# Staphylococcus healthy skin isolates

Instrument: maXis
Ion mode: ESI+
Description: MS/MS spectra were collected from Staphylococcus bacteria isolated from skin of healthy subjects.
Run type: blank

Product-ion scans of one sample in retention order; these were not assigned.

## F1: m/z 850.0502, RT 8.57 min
strong (>30%): 850.054 807.994
medium (5-30%): 809.010 675.987 563.968 445.123 431.958 431.922 299.934 109.073

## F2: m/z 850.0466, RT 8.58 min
strong (>30%): 808.010
medium (5-30%): 809.001 675.979 655.973 563.977 563.938 553.160 396.949 234.949 219.169

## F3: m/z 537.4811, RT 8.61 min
strong (>30%): 537.474 282.280
medium (5-30%): 359.021 355.083 300.297 283.286 283.254 197.130 123.117 95.077

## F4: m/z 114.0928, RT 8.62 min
strong (>30%): 114.091

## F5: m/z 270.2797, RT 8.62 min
strong (>30%): 270.283
medium (5-30%): 240.238 229.199

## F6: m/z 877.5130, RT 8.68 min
strong (>30%): 766.355 765.362 710.328 709.322 653.239 599.310 543.248 415.173 321.136 219.174

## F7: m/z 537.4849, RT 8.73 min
strong (>30%): 537.488
medium (5-30%): 535.538 342.127 307.092 306.113 227.085 199.140 177.161 139.061 110.101

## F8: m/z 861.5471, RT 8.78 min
strong (>30%): 750.429 749.421 693.350 637.301 528.302 527.298 471.237 415.175 163.110
medium (5-30%): 731.422

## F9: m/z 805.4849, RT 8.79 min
strong (>30%): 693.361 637.307 528.304 527.310 471.243 163.113
medium (5-30%): 694.349 638.288 471.222 259.171

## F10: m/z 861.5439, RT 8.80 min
strong (>30%): 693.362 527.294 471.243 415.177 259.170
medium (5-30%): 749.424 563.225 472.258 416.188 260.171

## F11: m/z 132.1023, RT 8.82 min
strong (>30%): 132.103 86.097

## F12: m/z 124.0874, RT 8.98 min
strong (>30%): 124.088
medium (5-30%): 124.062
weak (<5%): 124.302 123.085

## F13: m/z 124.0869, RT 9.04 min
strong (>30%): 124.087
medium (5-30%): 124.055 124.040
weak (<5%): 123.080

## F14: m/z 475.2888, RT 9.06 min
strong (>30%): 419.231 363.168 251.046
medium (5-30%): 475.290 420.238 308.112 307.107 307.079 252.045 175.019

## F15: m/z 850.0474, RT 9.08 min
strong (>30%): 850.054 808.003
medium (5-30%): 808.982 807.896 743.231 675.986 561.998 416.922 409.967 268.961

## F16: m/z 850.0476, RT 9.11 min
strong (>30%): 850.060 808.002
medium (5-30%): 809.995 809.016 807.829 675.970 655.962 583.972 319.940 227.921

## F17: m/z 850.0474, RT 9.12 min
strong (>30%): 850.037 807.998
medium (5-30%): 808.995 675.985 675.915 574.848 563.975 543.973 460.993
weak (<5%): 360.011

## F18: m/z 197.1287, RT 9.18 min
strong (>30%): 197.129
medium (5-30%): 169.133

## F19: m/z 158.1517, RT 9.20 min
strong (>30%): 158.156

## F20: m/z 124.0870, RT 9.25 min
strong (>30%): 124.088
medium (5-30%): 124.069 123.080
weak (<5%): 124.116 123.976

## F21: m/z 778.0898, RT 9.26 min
strong (>30%): 778.087 736.050 693.985
medium (5-30%): 692.955 561.969 541.873 429.958 371.105 265.022 167.121

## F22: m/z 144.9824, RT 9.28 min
strong (>30%): 144.982 121.966

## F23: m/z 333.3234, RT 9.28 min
strong (>30%): 331.217 282.013 263.183 123.090

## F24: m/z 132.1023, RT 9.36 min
strong (>30%): 132.100
medium (5-30%): 121.974 87.101 86.102

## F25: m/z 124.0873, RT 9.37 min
strong (>30%): 124.088
medium (5-30%): 124.016

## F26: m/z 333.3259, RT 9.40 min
strong (>30%): 333.330
medium (5-30%): 331.297 316.312 257.118 225.041
weak (<5%): 318.306 198.231 168.177 123.100

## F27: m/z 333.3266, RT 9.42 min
strong (>30%): 333.326
medium (5-30%): 316.294 283.900 223.227 187.142 149.134

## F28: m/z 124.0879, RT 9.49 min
strong (>30%): 124.088
weak (<5%): 116.975

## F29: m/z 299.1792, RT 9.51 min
strong (>30%): 299.178
medium (5-30%): 250.307 190.905 80.947

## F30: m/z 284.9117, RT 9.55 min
strong (>30%): 279.913 263.884 261.882 233.887 230.858 226.135 216.898 174.864
medium (5-30%): 269.135 210.884

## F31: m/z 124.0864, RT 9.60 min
strong (>30%): 124.085
medium (5-30%): 115.960 98.954 83.086

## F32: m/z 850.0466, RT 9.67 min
strong (>30%): 850.044 807.997
medium (5-30%): 808.980 807.843 581.116 563.966 431.947 357.075 319.946 247.948

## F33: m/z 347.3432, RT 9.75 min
strong (>30%): 347.339
medium (5-30%): 123.081
weak (<5%): 345.818 341.036 330.319 325.038 273.030 239.889

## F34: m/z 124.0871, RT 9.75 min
strong (>30%): 124.087
medium (5-30%): 124.064
weak (<5%): 124.112 123.092

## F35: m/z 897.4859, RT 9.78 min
strong (>30%): 730.296 729.301 675.353 619.281 564.228 563.223 163.115
medium (5-30%): 785.330 676.349 620.299

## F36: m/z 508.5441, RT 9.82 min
strong (>30%): 508.545
medium (5-30%): 256.270
weak (<5%): 506.763 506.471 506.448 447.385 284.298 282.281 272.280 254.230

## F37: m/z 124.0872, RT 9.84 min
strong (>30%): 124.086
medium (5-30%): 123.092
weak (<5%): 124.037

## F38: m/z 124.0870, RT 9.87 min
strong (>30%): 124.087
weak (<5%): 115.967

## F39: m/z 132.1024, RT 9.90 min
strong (>30%): 121.963 90.904 86.096

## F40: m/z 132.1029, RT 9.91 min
strong (>30%): 121.965 86.095
medium (5-30%): 121.943 103.953

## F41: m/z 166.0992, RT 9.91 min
strong (>30%): 166.099
medium (5-30%): 154.052 125.081 124.090 120.084 107.060
weak (<5%): 93.068

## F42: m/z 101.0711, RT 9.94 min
strong (>30%): 101.073
medium (5-30%): 101.053 100.111
